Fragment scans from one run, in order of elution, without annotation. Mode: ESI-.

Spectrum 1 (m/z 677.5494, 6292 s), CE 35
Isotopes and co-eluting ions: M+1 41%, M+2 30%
590.4410 31
592.9083 43
615.2132 100
615.9410 73
617.9455 35
631.6194 66
633.6215 37
638.9866 35
641.2219 32
659.8576 99

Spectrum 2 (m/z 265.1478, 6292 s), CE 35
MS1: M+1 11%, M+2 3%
96.8605 100

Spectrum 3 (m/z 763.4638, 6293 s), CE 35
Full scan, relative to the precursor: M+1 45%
249.2189 100
485.1848 17
716.7296 12
717.3430 39

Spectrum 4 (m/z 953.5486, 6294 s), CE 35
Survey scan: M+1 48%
569.7766 19
593.4681 27
699.8810 19
809.4148 22
890.0634 21
907.4095 100
908.2296 24
909.4907 20
934.7543 40
935.5956 41

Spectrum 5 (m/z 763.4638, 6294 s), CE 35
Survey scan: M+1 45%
249.2385 100
250.2250 54
485.2841 14
486.2511 18
717.3876 24
718.2407 59
728.5908 4
746.0502 4

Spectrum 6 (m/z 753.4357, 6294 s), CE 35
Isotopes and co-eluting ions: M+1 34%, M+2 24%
451.4742 36
679.7845 43
699.6567 37
706.7650 34
708.6108 58
709.6244 60
716.9048 38
721.5555 72
726.1442 58
734.7620 100

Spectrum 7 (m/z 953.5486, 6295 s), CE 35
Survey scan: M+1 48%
524.3651 22
683.5435 21
699.7556 48
751.6201 40
884.4097 21
907.3426 30
908.3877 100
918.5547 24
936.2794 41
939.9606 23

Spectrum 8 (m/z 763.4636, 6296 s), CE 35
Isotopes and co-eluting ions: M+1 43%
249.3123 100
250.3101 19
485.0754 19
486.2296 6
717.0664 48
718.2018 33
745.7581 4

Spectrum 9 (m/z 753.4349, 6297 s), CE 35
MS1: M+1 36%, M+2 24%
367.3195 27
369.2747 32
440.3931 37
463.3376 34
617.7604 31
664.7241 22
699.8366 25
707.3061 26
709.0488 36
721.3611 100

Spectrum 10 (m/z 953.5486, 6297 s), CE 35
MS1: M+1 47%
496.5412 88
641.1124 45
806.8887 82
877.7508 100
890.6182 52
906.9609 78
907.5745 87
909.4047 42
916.6735 99
934.6456 59

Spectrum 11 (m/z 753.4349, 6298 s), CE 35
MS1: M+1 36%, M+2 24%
441.1833 43
488.7524 27
694.9572 31
696.4194 46
699.4758 26
702.6089 35
710.7374 39
717.3033 30
722.3233 83
736.6990 100

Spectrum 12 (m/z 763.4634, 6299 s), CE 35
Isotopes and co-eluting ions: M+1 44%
249.2141 100
250.2393 30
485.1287 11
486.2108 6
717.1288 30
718.1704 36

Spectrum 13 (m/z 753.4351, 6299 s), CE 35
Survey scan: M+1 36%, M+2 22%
271.1558 28
348.9769 30
442.9928 45
499.5440 38
511.1740 52
672.6367 48
693.6061 57
715.4991 29
716.6024 100
721.5742 74

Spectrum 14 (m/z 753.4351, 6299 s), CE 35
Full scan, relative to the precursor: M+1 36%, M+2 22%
328.9057 85
401.4510 67
414.1577 100
579.1841 53
670.4520 76
694.3710 81
695.5635 56
710.6744 65
711.8554 93
716.7131 82

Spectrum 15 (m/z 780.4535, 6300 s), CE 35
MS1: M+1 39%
339.3115 7
423.6877 10
562.2789 7
700.1348 12
704.5602 8
734.5159 19
735.9312 12
736.9796 22
761.6364 100
762.7249 63

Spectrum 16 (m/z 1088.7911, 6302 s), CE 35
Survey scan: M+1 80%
1044.6949 100
1072.0916 12

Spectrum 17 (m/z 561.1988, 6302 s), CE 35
486.8373 58
515.2580 100
517.4692 72

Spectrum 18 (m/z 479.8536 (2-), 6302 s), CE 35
281.3769 75
405.2149 39
460.9799 47
461.7515 100
463.3161 65

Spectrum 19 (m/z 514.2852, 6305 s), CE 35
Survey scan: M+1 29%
164.2127 26
349.2211 56
350.1932 81
353.2709 43
389.4640 27
410.6802 19
431.1825 18
461.9998 31
470.1893 100
497.2761 32

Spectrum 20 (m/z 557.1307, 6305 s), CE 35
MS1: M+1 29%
471.3884 6
513.2543 100

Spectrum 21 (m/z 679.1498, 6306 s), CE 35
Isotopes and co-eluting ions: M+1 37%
593.0350 8
633.1087 7
635.3405 100

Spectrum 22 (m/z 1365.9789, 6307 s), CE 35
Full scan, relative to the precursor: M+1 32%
913.5278 27
1218.3125 65
1275.4956 15
1313.0372 76
1339.2292 13
1345.8474 100

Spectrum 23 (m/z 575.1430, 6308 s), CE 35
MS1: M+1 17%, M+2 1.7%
501.2802 20
519.1539 5
530.4393 10
531.1490 100

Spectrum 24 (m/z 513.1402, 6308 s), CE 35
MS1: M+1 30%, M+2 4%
163.0370 50
325.1513 8
349.0984 100
353.3663 6
469.1913 40
496.2567 10

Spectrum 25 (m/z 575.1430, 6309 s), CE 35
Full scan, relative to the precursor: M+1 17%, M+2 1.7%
501.1009 13
502.1888 17
519.0975 4
520.2425 4
531.1462 79
532.1730 100

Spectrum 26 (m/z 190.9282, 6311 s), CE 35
146.8843 100

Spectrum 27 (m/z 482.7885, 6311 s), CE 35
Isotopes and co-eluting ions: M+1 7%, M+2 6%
190.9449 4
336.8259 100
438.9471 7

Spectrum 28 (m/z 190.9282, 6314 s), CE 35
146.8462 100

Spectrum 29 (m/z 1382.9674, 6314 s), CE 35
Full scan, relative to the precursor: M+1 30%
1015.1063 20
1132.2920 60
1208.2129 41
1222.2952 17
1236.1305 56
1292.1655 44
1294.6791 22
1336.8206 53
1338.0234 100
1341.2793 16

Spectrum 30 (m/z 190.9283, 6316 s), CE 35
146.9263 100

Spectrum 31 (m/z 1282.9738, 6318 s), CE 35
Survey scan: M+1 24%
768.9072 91
1054.8024 29
1138.7748 33
1174.3667 71
1192.8656 47
1195.1377 29
1198.1271 100
1208.8741 32
1254.5718 48
1282.9854 77

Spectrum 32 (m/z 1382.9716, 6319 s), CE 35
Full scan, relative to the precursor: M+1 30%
556.9150 19
1070.3977 18
1140.3921 79
1193.9464 73
1246.4688 100
1290.9504 42
1296.3650 33
1297.8899 84
1325.0858 27
1362.9264 41

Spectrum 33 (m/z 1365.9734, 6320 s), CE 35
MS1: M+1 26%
1206.1748 71
1231.0355 39
1233.1760 95
1235.5195 34
1273.7435 100
1275.0463 62
1281.2213 81
1297.1349 37
1318.2864 33
1346.0439 87

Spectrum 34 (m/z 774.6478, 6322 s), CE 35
628.3737 100
628.9866 22
700.7004 32
727.9246 38
728.8322 19
730.5950 32
748.3254 30
751.4556 25
756.9708 27
758.6902 20

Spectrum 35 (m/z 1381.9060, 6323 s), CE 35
1213.1997 37
1233.5779 17
1235.3062 78
1251.0120 14
1254.6266 42
1290.3722 22
1305.7573 32
1306.8136 21
1307.7086 100
1324.3245 85

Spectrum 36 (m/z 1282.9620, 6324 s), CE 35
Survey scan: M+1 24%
990.0890 35
1092.2069 47
1135.5247 24
1136.6401 20
1192.4983 22
1194.4277 87
1211.2239 100
1262.2053 81
1263.0348 31
1264.1411 60

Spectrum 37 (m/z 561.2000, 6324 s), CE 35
470.9261 31
486.9208 29
491.1154 20
514.7354 76
515.9191 20
516.8148 100
517.8259 62
525.6441 19
534.4697 17
551.8523 20

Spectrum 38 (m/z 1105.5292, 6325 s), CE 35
744.1476 5
843.9946 5
894.1455 6
975.8779 8
1065.9814 7
1085.9973 100

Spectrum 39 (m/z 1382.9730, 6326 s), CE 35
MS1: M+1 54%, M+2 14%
594.4099 81
1236.2950 45
1363.8608 100

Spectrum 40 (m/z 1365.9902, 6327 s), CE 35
1206.4420 100

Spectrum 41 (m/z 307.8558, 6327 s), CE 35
235.9420 7
263.2883 18
263.9115 100
289.8418 11

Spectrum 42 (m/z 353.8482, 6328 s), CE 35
221.1615 10
263.9646 7
307.8163 100
309.2936 4
310.1813 5
332.2753 8
335.6870 5
336.9153 5

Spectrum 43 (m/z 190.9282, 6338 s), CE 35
146.8373 100

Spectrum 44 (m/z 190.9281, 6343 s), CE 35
146.8368 100

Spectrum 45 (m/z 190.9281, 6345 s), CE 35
146.9095 100

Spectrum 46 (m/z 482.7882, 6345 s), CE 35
190.8911 12
330.1946 6
336.3052 7
336.9214 100
416.3939 6
439.8894 6
460.3952 8
465.7475 7
468.2483 12
473.7375 7

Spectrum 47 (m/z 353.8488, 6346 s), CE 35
221.2216 13
307.9094 100
309.2485 8
335.9662 16

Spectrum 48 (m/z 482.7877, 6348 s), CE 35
313.9654 13
336.8102 100
388.0355 9
408.7297 12
410.1431 10
433.3734 10
438.4518 26
446.8268 11
460.1246 14
464.9290 9

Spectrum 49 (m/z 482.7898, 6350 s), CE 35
190.9906 8
336.3217 17
336.9712 100
412.8348 6
436.4934 9
438.1889 8
439.3508 24
454.8889 5
464.6501 13
473.9332 10

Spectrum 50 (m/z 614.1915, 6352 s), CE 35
326.1644 19
508.8094 65
523.8448 33
539.7582 62
543.0730 40
569.6247 24
570.8454 44
592.1421 100
596.9440 59
605.5688 39

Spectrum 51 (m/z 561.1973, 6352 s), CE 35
430.9724 30
474.7283 31
516.4189 60
518.2634 73
525.9134 38
531.8686 30
542.9001 100
543.9709 21
548.2566 29
551.8051 28

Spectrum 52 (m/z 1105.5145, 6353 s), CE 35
824.4438 9
894.3517 11
1021.0222 20
1061.4421 10
1063.0366 8
1086.1113 100

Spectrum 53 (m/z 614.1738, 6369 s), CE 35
508.8090 17
551.3463 91
570.7744 40
596.0058 100

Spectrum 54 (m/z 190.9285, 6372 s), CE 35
146.9118 100

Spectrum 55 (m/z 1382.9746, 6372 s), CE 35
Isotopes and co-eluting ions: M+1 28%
1211.3044 66
1236.6522 51
1289.4465 100
1292.0706 45

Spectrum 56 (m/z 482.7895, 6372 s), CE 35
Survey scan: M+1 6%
336.9526 100
432.4841 6
439.0428 6
464.4268 7

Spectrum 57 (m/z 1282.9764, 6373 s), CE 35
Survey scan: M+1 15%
1032.2092 20
1048.1495 62
1118.7633 100
1220.6328 70

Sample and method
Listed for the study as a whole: Petroselinum crispum, blank sample
MS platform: LTQ-FT (Thermo Fisher Scientific)
Sample: organism: Petroselinum crispum; treatment: cultivation shelf grown; tissue: shoot
Dataset: LC-MS analysis of parsley
Repository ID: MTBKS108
